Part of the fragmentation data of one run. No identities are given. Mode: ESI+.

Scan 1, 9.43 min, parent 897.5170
mz,Intensity
365.2473,0.05
365.3467,0.05
365.3669,0.06
370.1506,0.06
381.3862,0.24
382.3701,0.07
382.3871,0.24
382.4047,0.12
393.3494,0.09
465.3245,0.06
493.3455,0.08
570.4465,0.11
588.4380,0.07
619.6165,0.04
646.6057,0.09
646.6367,0.25
681.4567,0.09
699.4745,0.09
826.4576,0.07
844.4913,0.36
862.4788,1.00
862.5544,0.08

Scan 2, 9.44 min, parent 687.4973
mz,Intensity
311.3132,0.01
378.2889,0.01
384.3454,0.02
386.3428,0.02
387.3313,0.01
388.3287,0.02
392.2558,0.01
403.3559,0.01
404.3795,0.01
415.3235,0.01
461.3275,0.03
461.3459,0.01
493.3943,0.02
544.4149,0.03
574.4193,0.12
633.5604,0.01
634.4993,0.01
651.5708,0.05
657.4788,0.03
669.6204,0.06
669.6576,0.01
687.4941,1.00

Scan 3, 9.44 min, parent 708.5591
mz,Intensity
86.0977,0.15
227.1803,0.06
245.1864,0.37
310.3091,0.08
358.2796,0.05
381.3239,0.06
399.2851,0.05
399.3196,0.03
419.3630,0.20
447.3571,0.27
464.3999,0.04
465.3659,0.06
465.3899,0.06
532.4499,0.05
550.4681,0.04
560.4511,0.04
578.4478,0.26
673.4910,0.03
673.5355,0.06
687.4827,0.06
690.5442,0.04
691.5356,1.00

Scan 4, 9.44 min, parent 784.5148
mz,Intensity
133.0617,0.04
135.1206,0.05
163.0751,0.07
171.0793,0.05
275.2780,0.06
293.2829,0.06
307.1299,0.05
310.3088,1.00
351.1590,0.04
411.3177,0.05
423.3729,0.05
456.4040,0.04
457.1972,0.05
457.4059,0.04
475.3376,0.04
475.3636,0.05
524.5129,0.06
749.5654,0.08
766.6341,0.06
767.5070,0.07
767.5377,0.04
784.5213,0.36

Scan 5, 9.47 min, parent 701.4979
mz,Intensity
105.0701,0.04
117.0703,0.03
131.0858,0.04
355.2997,0.10
367.2997,0.04
384.3258,0.54
401.3522,0.51
665.5950,1.00
683.6053,0.25

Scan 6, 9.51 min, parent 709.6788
mz,Intensity
100.1121,0.05
245.1855,0.03
364.3591,0.06
381.3859,0.19
392.3913,0.06
409.4152,0.22
448.3627,0.02
673.6589,1.00
674.6541,0.04
691.5781,0.03
691.6401,0.05
691.6702,0.24
692.5228,0.03
692.5652,0.02
709.6766,0.51

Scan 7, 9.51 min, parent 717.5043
mz,Intensity
161.1383,0.13
381.3869,0.18
382.3106,0.14
384.3236,0.46
399.3359,0.34
400.3238,0.20
401.3514,0.58
407.3524,0.18
409.4177,0.19
417.3491,0.25
663.5779,0.82
663.6042,0.22
664.5651,0.26
665.5922,0.79
673.6552,0.19
681.5903,1.00
682.5793,0.31
682.6201,0.28
699.6119,0.35
700.6122,0.27
701.5917,0.17
717.5018,0.15

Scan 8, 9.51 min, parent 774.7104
mz,Intensity
74.0970,0.08
181.0979,0.04
384.3292,0.18
401.3495,0.18
401.3677,0.04
412.3599,0.21
429.3816,0.26
665.5992,0.20
683.6048,0.06
693.6260,1.00
693.6816,0.07
701.6085,0.12
701.6441,0.05
711.6415,0.25
721.5168,0.08
721.5798,0.08
729.6426,0.48
729.7067,0.05
739.5614,0.06
739.5829,0.09
739.6074,0.07
757.5875,0.05

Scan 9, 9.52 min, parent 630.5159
mz,Intensity
69.0759,0.12
82.0675,0.10
95.0851,0.21
201.1651,0.20
227.1806,0.32
267.2285,0.12
282.2882,0.30
295.2229,0.18
322.3190,0.19
323.2579,0.19
351.3038,0.20
407.3699,1.00
423.3109,0.22
521.4384,0.16
576.5089,0.43
576.5258,0.43
594.5084,0.13
595.4500,0.13
595.4673,0.61
612.4926,0.31
612.5310,0.48
630.5071,0.27

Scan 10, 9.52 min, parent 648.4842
mz,Intensity
123.1210,0.02
241.2117,0.11
373.1939,0.09
419.3333,0.03
550.5122,0.15
595.4224,0.08
613.4810,0.12
630.4592,0.19
648.4762,1.00

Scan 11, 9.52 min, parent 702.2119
mz,Intensity
105.0709,0.02
131.0856,0.02
223.0621,0.02
266.9985,0.03
281.0523,0.04
341.0181,0.06
355.0697,0.11
355.2983,0.04
356.3046,0.03
371.0997,0.07
384.3264,0.14
385.3287,0.33
401.3523,0.16
402.3561,0.27
429.0878,0.06
445.1199,0.05
665.5891,0.08
666.5987,1.00
667.6130,0.06
684.6069,0.20

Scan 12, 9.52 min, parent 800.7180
mz,Intensity
207.0411,0.19
219.1772,0.55
341.0169,0.22
355.3185,0.26
356.3057,0.17
367.2828,0.20
368.3024,0.17
384.3150,0.23
384.3353,0.65
385.3356,1.00
386.3630,0.26
401.3507,0.25
402.3633,0.25
665.5891,0.74
665.6154,0.37
666.6320,0.22
683.5997,0.49
683.6316,0.20
701.6053,0.50
701.6338,0.29
747.5095,0.18
747.5392,0.21

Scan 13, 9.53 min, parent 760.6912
mz,Intensity
355.3036,0.03
367.2935,0.02
384.3227,0.32
386.3343,0.02
401.3489,0.26
665.5964,1.00
666.6050,0.03
683.6051,0.25
701.6122,0.59
702.6331,0.04
725.5353,0.03
743.5215,0.02

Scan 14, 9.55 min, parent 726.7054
mz,Intensity
364.3620,0.10
364.3696,0.04
367.3608,0.03
381.3840,0.38
401.3344,0.03
437.3284,0.04
470.3373,0.04
529.4037,0.03
645.5884,0.03
645.6257,1.00
663.6266,0.15
663.6491,0.17
672.5582,0.07
673.5293,0.07
681.6000,0.06
681.6397,0.87
691.5126,0.05
691.5423,0.11
708.5591,0.12
708.5828,0.04
709.5561,0.07

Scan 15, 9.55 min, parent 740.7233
mz,Intensity
100.1138,0.03
364.3552,0.04
381.3816,0.36
431.1852,0.04
432.1805,0.06
645.6234,1.00
663.6166,0.02
663.6480,0.18
663.6884,0.04
681.6486,0.87
682.6635,0.02
705.5686,0.12
722.5642,0.03
722.6307,0.02
726.5945,0.09

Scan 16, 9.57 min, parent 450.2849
mz,Intensity
60.0836,0.04
75.0467,0.04
83.0845,0.05
91.0507,0.10
105.0689,0.28
107.0474,0.16
109.0616,0.05
119.0859,0.08
121.0732,0.31
133.0640,1.00
135.0786,0.09
145.0684,0.09
147.0803,0.77
163.0713,0.03
163.0821,0.03
165.0886,0.20
181.0847,0.34
391.2025,0.15
397.3394,0.21
415.3339,0.05
433.2533,0.11

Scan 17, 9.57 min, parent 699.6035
mz,Intensity
131.0897,0.03
145.0982,0.02
171.1160,0.04
243.2137,0.02
355.3038,0.02
382.3123,0.11
384.3201,0.23
386.3535,0.08
399.3242,0.07
399.3423,0.14
400.3230,0.03
401.3526,0.27
417.3431,0.08
663.5516,0.07
663.5809,0.45
664.5643,0.03
681.5892,1.00
681.6534,0.03
699.6006,0.32

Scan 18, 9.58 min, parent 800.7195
mz,Intensity
100.1125,0.03
121.0991,0.03
384.3217,0.31
401.3547,0.20
423.3478,0.10
665.5873,1.00
665.6248,0.12
683.5876,0.08
683.6126,0.06
701.5839,0.08
701.6113,0.10
701.6324,0.40
747.5273,0.14
747.5447,0.14
754.5237,0.12
765.5482,0.09
765.6451,0.12
782.6218,0.12
783.5784,0.12
800.7161,0.47

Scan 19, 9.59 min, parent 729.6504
mz,Intensity
105.0716,0.02
131.0844,0.02
383.3371,0.03
384.3259,0.17
401.3520,0.15
412.3543,0.20
429.3832,0.17
676.5374,0.03
693.6233,1.00
694.5885,0.03
711.6370,0.18
723.6000,0.71
723.6771,0.02
729.6442,0.24

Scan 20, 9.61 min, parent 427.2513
mz,Intensity
95.0869,0.04
107.0860,0.06
109.0998,0.06
123.1176,0.05
135.1177,0.05
149.1301,0.05
156.9618,0.03
162.9689,0.04
164.9855,0.66
179.0007,1.00
185.1345,0.04
191.1793,0.04
194.9965,0.04
205.0165,0.06
219.2119,0.08
223.1225,0.04
247.0635,0.38
261.0811,0.19
373.3477,0.05
409.3401,0.14
409.3779,0.07
427.2505,0.93

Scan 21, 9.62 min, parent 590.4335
mz,Intensity
80.0492,0.04
133.0901,0.06
155.0732,0.06
173.0812,0.26
201.1117,0.02
291.2475,0.06
334.2425,0.15
352.2445,0.16
373.1871,0.34
529.3798,0.15
572.4367,0.12
572.4968,0.16
573.2982,1.00
590.4398,0.51

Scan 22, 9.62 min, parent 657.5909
mz,Intensity
80.0517,0.02
105.0704,0.12
109.1036,0.07
127.1162,0.03
358.3036,0.49
358.3161,0.43
375.3374,0.57
384.3228,0.09
384.3367,0.42
401.3477,0.16
401.3756,0.09
468.3731,0.10
621.5823,0.23
639.5456,0.11
639.5694,1.00
639.6152,0.23
657.5897,0.92

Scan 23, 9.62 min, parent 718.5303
mz,Intensity
355.2970,0.05
384.3247,0.37
401.3520,0.32
665.5952,1.00
683.6075,0.23
701.6179,0.47

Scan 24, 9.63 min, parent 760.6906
mz,Intensity
355.3021,0.04
367.2974,0.04
384.3242,0.29
401.3511,0.32
580.4758,0.02
665.5948,1.00
666.5983,0.03
683.6021,0.21
701.6194,0.60
701.6754,0.03
702.6081,0.04
723.6006,0.78
724.5860,0.03
725.5062,0.02
743.5456,0.03

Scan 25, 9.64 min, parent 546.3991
mz,Intensity
45.0344,0.02
95.0871,0.10
125.0993,0.08
375.2181,0.07
511.4107,1.00
529.3672,0.63
529.4042,0.23
546.3987,0.24

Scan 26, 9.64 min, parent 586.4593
mz,Intensity
71.0880,0.04
93.0725,0.10
97.1037,0.05
107.0488,0.13
125.0946,0.06
127.1113,0.03
133.0675,0.06
133.0887,0.06
145.0597,0.09
163.0746,0.09
241.1956,0.04
324.3263,0.09
353.2950,0.09
532.5091,0.06
550.5076,0.52
550.5281,0.41
550.5517,0.23
551.4170,0.12
568.4985,0.12
568.5120,0.24
568.5310,1.00
586.4583,0.75

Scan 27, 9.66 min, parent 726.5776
mz,Intensity
243.1703,0.09
261.1694,0.07
381.3848,0.24
381.4017,0.05
421.3752,0.05
427.3665,0.05
429.3745,0.06
578.4597,0.10
645.6223,0.84
645.6508,0.24
663.6135,0.08
663.6421,0.22
672.5911,0.05
673.5713,0.06
681.6473,1.00
691.5294,0.15
691.5665,0.15
708.5452,0.06
708.5903,0.14
708.6316,0.08
709.5500,0.39
726.5710,0.37

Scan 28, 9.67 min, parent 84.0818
mz,Intensity
41.0421,0.25
42.0363,1.00
43.0436,0.02
43.0569,0.10
68.0498,0.05

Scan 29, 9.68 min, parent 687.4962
mz,Intensity
105.0715,0.04
119.0878,0.01
121.1024,0.02
370.3262,0.03
385.3196,0.03
385.3377,0.02
387.3345,0.05
387.3467,0.10
388.3382,0.16
401.3426,0.01
402.3690,0.02
404.3703,0.01
405.2228,0.04
405.3721,0.02
588.4268,0.11
633.5743,0.11
669.6035,0.13
669.6215,0.12
669.6328,0.11
669.6821,0.02
670.6099,0.05
687.4982,1.00

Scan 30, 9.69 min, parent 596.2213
mz,Intensity
123.1149,0.06
147.0652,0.11
207.0272,0.07
251.1988,0.19
281.0535,0.43
297.0768,0.07
298.3038,0.06
311.2533,0.23
325.2117,0.06
325.2414,0.21
326.9607,0.14
355.0760,0.15
371.1100,0.12
503.1078,0.36
519.1324,0.12
519.1775,0.06
560.4666,0.11
561.4435,1.00
561.4634,0.55
578.4382,0.09
578.5067,0.10
578.5276,0.06

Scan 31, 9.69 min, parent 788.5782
mz,Intensity
81.0726,0.07
105.0675,0.11
275.2154,0.24
341.2915,0.27
384.3187,0.29
384.3472,0.29
386.3382,0.83
386.3544,0.11
401.3440,0.29
409.3503,0.22
425.3322,0.08
649.5767,0.19
665.5740,0.57
665.6092,0.28
693.6464,0.58
725.5440,0.30
735.5569,0.15
753.5151,0.70
753.5485,0.91
753.5927,1.00
771.5674,0.31
788.5707,0.77

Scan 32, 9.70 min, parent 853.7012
mz,Intensity
83.0875,0.07
427.3543,1.00
703.6417,0.03
817.6061,0.14
835.6771,0.07

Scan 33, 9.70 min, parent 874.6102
mz,Intensity
95.0813,0.11
125.0971,0.13
427.3535,0.87
441.2922,0.16
676.5898,1.00
694.5930,0.61
694.6182,0.46
712.5825,0.41
821.6194,0.33
839.5892,0.22
839.6260,0.45
853.5825,0.22
874.6158,0.80

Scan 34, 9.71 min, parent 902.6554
mz,Intensity
97.1025,0.12
125.0965,0.21
143.1080,0.24
157.1202,0.15
267.1971,0.38
285.1952,0.06
299.2143,0.22
427.2997,0.04
441.3166,0.21
441.3448,0.07
459.3320,0.13
555.2244,0.08
573.2260,1.00
583.3964,0.02
583.4234,0.31
601.4428,0.13
725.5083,0.05
849.6177,0.05
885.6202,0.45
902.6481,0.89

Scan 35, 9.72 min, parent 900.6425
mz,Intensity
143.1032,0.14
249.1638,0.18
601.5156,0.28
829.6089,0.65
847.5934,0.66
865.5775,1.00
865.5962,0.67

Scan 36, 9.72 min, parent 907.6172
mz,Intensity
135.0791,0.04
573.2217,0.05
605.3972,0.05
609.3961,0.03
907.6113,1.00

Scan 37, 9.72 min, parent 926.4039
mz,Intensity
126.0982,0.04
427.3434,0.08
428.3587,0.12
445.3728,0.08
573.2102,1.00
573.2412,0.95
579.4967,0.23
605.3895,0.19
847.3431,0.91
847.3773,0.62
847.4038,0.17
873.5703,0.06
907.6887,0.12

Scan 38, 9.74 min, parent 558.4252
mz,Intensity
71.0869,0.17
80.0549,0.37
85.0698,0.19
93.0686,1.00
95.0879,0.20
121.1003,0.23
133.0807,0.48
173.1284,0.27
331.1368,0.57
375.2346,0.20
523.4526,0.95

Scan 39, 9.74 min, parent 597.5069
mz,Intensity
83.0877,0.03
95.0853,0.06
119.0845,0.06
123.1184,0.03
137.0969,0.02
149.1386,0.02
161.1312,0.03
239.1797,0.03
245.2260,0.08
249.1885,0.03
263.2369,0.12
281.2281,0.02
281.2520,0.12
561.4722,0.06
562.4606,0.46
579.4908,1.00

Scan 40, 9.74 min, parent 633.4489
mz,Intensity
125.0955,0.01
187.1493,0.02
211.1048,0.02
412.3657,0.16
445.3451,0.06
573.3656,0.03
579.4730,0.06
579.5189,0.04
598.4539,0.04
598.5159,0.01
615.4711,0.06
616.4211,0.03
633.4469,1.00

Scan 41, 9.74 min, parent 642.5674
mz,Intensity
103.0528,0.03
105.0703,0.63
111.0434,0.04
129.0562,0.05
239.2354,0.04
281.2444,0.04
385.2865,0.06
505.3445,0.08
519.3150,0.04
519.3501,0.03
579.4907,0.15
589.4804,0.08
607.4965,0.05
607.5565,0.05
625.4003,1.00
626.4009,0.05
642.5615,0.07

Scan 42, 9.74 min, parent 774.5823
mz,Intensity
74.0966,0.29
105.0755,0.07
123.1176,0.02
125.0986,0.14
185.1307,0.06
384.3341,0.17
401.3586,0.09
411.3551,0.18
665.5920,0.43
683.6257,0.41
693.6257,0.18
693.6629,0.18
701.6079,1.00
721.5077,0.45
721.5434,0.24
721.5722,0.12
729.6744,0.18
739.5504,0.09
756.6243,0.31
774.5793,0.98

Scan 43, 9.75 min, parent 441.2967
mz,Intensity
83.0888,0.03
107.0909,0.12
149.0315,0.21
441.2912,1.00

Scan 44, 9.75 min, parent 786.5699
mz,Intensity
125.0981,0.04
171.1361,0.03
177.1311,0.04
299.2343,0.06
399.2433,0.03
453.3190,0.04
457.2822,0.07
495.3433,0.07
589.4574,0.05
605.4277,0.06
623.4344,0.23
655.4493,1.00
687.4663,0.10
687.4989,0.18
719.4799,0.17
719.5229,0.31
733.5541,0.05
751.5104,0.07
751.5210,0.08
751.5681,0.22
769.4656,0.12
786.5696,0.83

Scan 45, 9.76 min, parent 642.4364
mz,Intensity
83.0480,0.04
105.0700,0.86
119.0497,0.04
129.0566,0.05
185.0998,0.03
215.1109,0.03
281.2209,0.03
294.2150,0.03
343.2001,0.03
367.3000,0.03
385.2917,0.08
505.3529,0.08
519.3276,0.07
579.4985,0.09
607.3981,0.03
607.4521,0.05
607.4699,0.07
624.5267,0.17
624.5731,0.08
625.3632,0.07
625.4058,1.00
642.4423,0.06

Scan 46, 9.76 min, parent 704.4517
mz,Intensity
80.0509,0.28
105.0720,0.11
285.2135,0.07
355.3021,0.21
384.3252,0.82
385.3329,0.13
386.3331,0.21
387.3303,0.09
401.3612,0.09
402.3491,0.19
403.3568,0.16
404.3579,0.16
625.3870,0.08
665.6087,0.22
667.6208,0.08
668.6006,1.00
668.6508,0.13
669.6177,0.09
686.6177,0.14
687.4959,0.13
687.6154,0.15
701.5253,0.11

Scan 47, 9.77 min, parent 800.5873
mz,Intensity
338.3354,0.04
379.2778,0.06
384.3251,0.07
399.3691,0.04
401.3460,0.04
403.3576,0.04
427.3619,0.14
443.3111,0.11
445.3655,0.26
461.3245,0.27
461.3521,0.05
463.3747,0.15
665.6016,0.08
683.5951,0.07
697.5159,0.04
701.6188,0.14
715.4543,0.04
715.5005,0.10
733.5047,0.07
733.5521,0.07
782.5789,0.04
800.5809,1.00

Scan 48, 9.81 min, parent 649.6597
mz,Intensity
303.3038,0.06
312.3236,1.00
321.3132,0.11
338.3385,0.45

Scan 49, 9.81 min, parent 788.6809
mz,Intensity
197.2295,0.02
338.3498,0.03
360.3219,1.00
360.3519,0.02
361.3258,0.06
433.3472,0.04
433.4043,0.05
451.3531,0.03
451.3709,0.03
477.3199,0.04
590.5098,0.03
591.4945,0.03
703.6180,0.02
735.5736,0.09
735.5870,0.06
752.5623,0.05
753.5720,0.04

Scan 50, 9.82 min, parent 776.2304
mz,Intensity
73.0475,0.07
147.0643,0.06
223.0636,0.22
267.0006,0.30
281.0508,0.57
297.0818,0.15
326.9661,0.08
341.0186,0.61
355.0705,1.00
371.1008,0.74
389.1135,0.05
415.0463,0.08
429.0859,0.51
429.3532,0.04
429.3762,0.07
445.1181,0.60
503.1034,0.26
519.1420,0.10
741.1819,0.15
741.2245,0.08
741.5483,0.04
776.2374,0.29

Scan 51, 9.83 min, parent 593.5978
mz,Intensity
69.0707,0.03
97.1033,0.02
114.0912,0.02
165.1602,0.02
247.2421,0.06
256.2632,0.23
282.2783,0.35
303.3064,0.03
312.3241,1.00
313.3260,0.03
321.3067,0.08
338.3404,0.21
405.3510,0.04
558.4246,0.02
575.4396,0.07
575.4708,0.03

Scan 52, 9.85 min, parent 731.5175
mz,Intensity
293.1933,0.05
386.3500,0.20
393.3160,0.30
394.3241,0.33
404.3730,0.09
420.3155,0.05
423.3564,0.09
550.4762,0.06
551.4625,0.05
551.4899,0.20
551.5046,0.09
569.4869,0.13
569.5152,0.07
668.6040,0.30
686.6198,0.13
693.5396,0.09
695.6271,0.15
695.6489,0.05
696.5912,0.05
713.5408,0.09
714.5486,0.07
731.5139,1.00

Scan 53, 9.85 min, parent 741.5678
mz,Intensity
159.1127,0.01
364.3456,0.01
365.3524,0.02
381.3870,0.02
382.3771,0.07
394.3531,0.01
411.3561,0.01
429.3717,0.24
430.3734,0.24
628.4415,0.05
646.6163,0.09
646.6375,0.08
664.5928,0.04
664.6490,0.04
682.6508,0.18
695.5582,0.02
705.5968,0.07
706.5013,0.02
723.5428,0.03
723.6002,0.04
723.6314,0.03
741.5612,1.00

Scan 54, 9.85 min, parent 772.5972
mz,Intensity
80.0505,0.10
86.0983,0.09
245.1860,0.44
338.3415,0.06
358.2684,0.06
417.3665,0.05
421.3776,0.13
435.3846,0.09
449.3677,0.27
467.3891,0.06
562.4421,0.10
580.4706,0.26
665.5988,0.04
691.5491,0.05
693.5502,1.00
701.5917,0.04
719.5118,0.16
719.6077,0.09
737.4993,0.06
737.6075,0.04
737.6601,0.05
755.5363,0.05

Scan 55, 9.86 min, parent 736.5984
mz,Intensity
86.0980,0.16
199.1838,0.09
245.1854,0.65
407.2826,0.08
427.2760,0.15
447.3821,0.13
475.3921,0.50
489.3655,0.24
492.4000,0.12
493.4003,0.12
602.4274,0.28
602.4614,0.38
606.4626,0.24
665.5909,0.21
685.4988,0.16
701.5372,0.17
715.5068,0.14
715.5326,0.57
719.5205,0.11
719.5625,1.00
719.6379,0.11
736.5958,0.52

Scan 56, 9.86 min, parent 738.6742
mz,Intensity
86.0971,0.11
199.1821,0.03
245.1876,0.23
292.3050,0.07
312.3222,1.00
407.3567,0.06
409.3404,0.06
421.3726,0.11
427.3601,0.45
449.3678,0.16
449.3922,0.05
466.3955,0.05
467.3710,0.15
494.3969,0.05
580.4813,0.17
661.6194,0.04
665.5563,0.13
684.6207,0.07
693.5364,0.23
693.5564,0.25
693.5891,0.06
738.6732,0.04

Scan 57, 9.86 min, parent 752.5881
mz,Intensity
60.0815,0.04
86.0983,0.16
132.1006,0.04
199.1791,0.05
227.1763,0.15
245.1622,0.05
245.1846,0.47
292.2592,0.06
312.3233,0.12
338.3371,0.04
397.3459,0.07
415.3376,0.12
415.3721,0.05
427.2856,0.09
441.3100,0.10
449.3817,0.27
580.4661,0.34
693.5417,1.00
693.5759,0.06
699.5084,0.12
735.4521,0.06

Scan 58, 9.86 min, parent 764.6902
mz,Intensity
109.0997,0.04
245.1965,0.12
307.1779,0.03
321.3185,0.07
338.3416,0.86
385.3329,0.04
391.3240,0.06
409.3390,0.09
423.3610,0.12
424.3555,0.04
427.3517,1.00
453.3791,0.07
475.4142,0.04
694.5480,0.04
719.5543,0.11
728.5773,0.11
728.6269,0.05
729.5004,0.18
729.6138,0.04
746.5649,0.08
752.6196,0.05
764.6956,0.14

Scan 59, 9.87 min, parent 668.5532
mz,Intensity
229.1494,0.08
269.1678,0.08
303.3078,0.09
321.3331,0.09
338.3465,0.25
339.2828,0.17
339.3030,0.13
339.3398,0.09
351.2597,0.42
384.3220,0.07
386.3433,0.24
387.3499,0.19
491.3793,0.15
493.3851,0.32
533.3813,0.24
533.4203,0.81
615.4976,0.41
632.6196,0.13
633.4842,0.35
633.5641,0.09
650.6666,0.13
668.5535,1.00

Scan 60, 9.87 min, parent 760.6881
mz,Intensity
384.3234,0.36
395.3614,0.03
401.3511,0.37
421.3627,0.02
421.3892,0.03
449.3747,0.02
563.4580,0.03
665.5922,1.00
666.5739,0.02
666.6259,0.02
674.6757,0.02
683.6017,0.13
683.6209,0.09
701.6115,0.65
742.5138,0.06
743.5126,0.04

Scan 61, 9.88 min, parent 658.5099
mz,Intensity
93.0754,0.05
151.1480,0.03
195.0301,0.16
195.0420,0.04
227.1982,0.30
358.3186,0.05
359.2997,0.16
367.2311,0.16
375.3400,0.11
385.3264,0.39
523.4672,0.19
563.4604,0.07
604.5714,0.07
605.4913,0.07
605.5060,0.21
622.5839,0.49
623.4741,0.46
640.5462,0.07
640.5841,1.00
640.6302,0.14

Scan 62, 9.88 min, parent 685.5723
mz,Intensity
105.0719,0.05
337.2965,0.02
384.3297,0.27
385.3366,0.03
386.3404,0.42
401.3550,0.15
403.3622,0.12
667.6077,1.00

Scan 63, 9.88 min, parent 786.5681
mz,Intensity
86.0991,0.09
107.0904,0.07
235.1513,0.03
330.1716,0.18
360.3253,0.08
407.3674,0.26
421.2952,0.36
421.3261,0.13
421.3716,0.04
589.4969,0.26
617.5035,0.16
673.4967,0.06
715.5239,0.06
715.5674,0.23
733.5446,0.06
738.5856,0.29
751.5627,0.54
768.5616,0.06
786.5764,1.00

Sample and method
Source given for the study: unidentified soil organisms
Acquired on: TripleTOF 5600
Run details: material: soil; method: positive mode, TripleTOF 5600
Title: Nitrogen deposition soil samples
Accession: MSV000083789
